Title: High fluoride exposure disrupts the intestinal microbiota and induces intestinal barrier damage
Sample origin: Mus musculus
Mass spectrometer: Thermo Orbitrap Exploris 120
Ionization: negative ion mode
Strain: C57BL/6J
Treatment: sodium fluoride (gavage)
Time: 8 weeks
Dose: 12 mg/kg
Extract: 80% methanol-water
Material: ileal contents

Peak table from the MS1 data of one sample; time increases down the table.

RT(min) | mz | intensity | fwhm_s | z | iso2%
4.19 | 385.222 | 3.8e5 | 8 | - | -
4.20 | 457.236 | 1.1e6 | 4 | 1 | -
4.20 | 500.276 | 8.6e5 | 3 | - | -
4.20 | 647.342 | 6.0e5 | 3 | 1 | -
4.20 | 481.316 | 1.4e6 | 3 | 1 | -
4.20 | 561.281 | 1.3e6 | 4 | 1 | -
4.20 | 471.187 | 9.0e5 | 3 | 1 | -
4.20 | 690.316 | 8.8e5 | 3 | 1 | -
4.20 | 918.579 | 8.6e5 | 2 | 1 | -
4.20 | 993.613 | 8.5e5 | 3 | 1 | -
4.20 | 473.221 | 7.7e5 | 4 | 1 | -
4.20 | 236.095 | 6.7e5 | 4 | - | -
4.20 | 605.310 | 5.9e5 | 3 | 1 | 48
4.20 | 398.253 | 5.0e5 | 2 | - | -
4.21 | 613.322 | 5.9e5 | 2 | - | -
4.21 | 916.573 | 5.3e5 | 2 | 1 | -
4.21 | 437.141 | 4.7e5 | 3 | - | -
4.21 | 482.275 | 4.3e5 | 3 | - | -
4.21 | 519.308 | 4.2e5 | 2 | - | -
4.21 | 532.266 | 4.0e5 | 3 | - | -
4.21 | 527.320 | 3.9e5 | 3 | - | -
4.21 | 287.611 | 1.2e6 | 18 | - | -
4.21 | 721.248 | 1.2e6 | 5 | - | -
4.21 | 588.230 | 8.6e5 | 4 | 1 | -
4.21 | 538.283 | 6.7e5 | 2 | 1 | -
4.21 | 517.315 | 6.3e5 | 3 | - | -
4.21 | 393.263 | 6.1e5 | 3 | 1 | -
4.21 | 581.202 | 5.4e5 | 3 | 1 | -
4.21 | 484.254 | 5.1e5 | 4 | - | -
4.21 | 242.139 | 4.7e5 | 2 | - | -
4.21 | 557.295 | 4.3e5 | 3 | - | -
4.22 | 570.309 | 2.8e6 | 7 | - | -
4.22 | 781.269 | 4.2e5 | 5 | 1 | -
4.22 | 286.165 | 1.1e6 | 2 | 1 | -
4.22 | 489.248 | 8.1e5 | 3 | 1 | -
4.22 | 603.293 | 6.7e5 | 2 | 1 | -
4.22 | 460.271 | 6.6e5 | 2 | 1 | -
4.22 | 496.325 | 6.0e5 | 2 | - | -
4.22 | 991.597 | 5.6e5 | 3 | 1 | -
4.22 | 358.204 | 5.5e5 | 2 | - | -
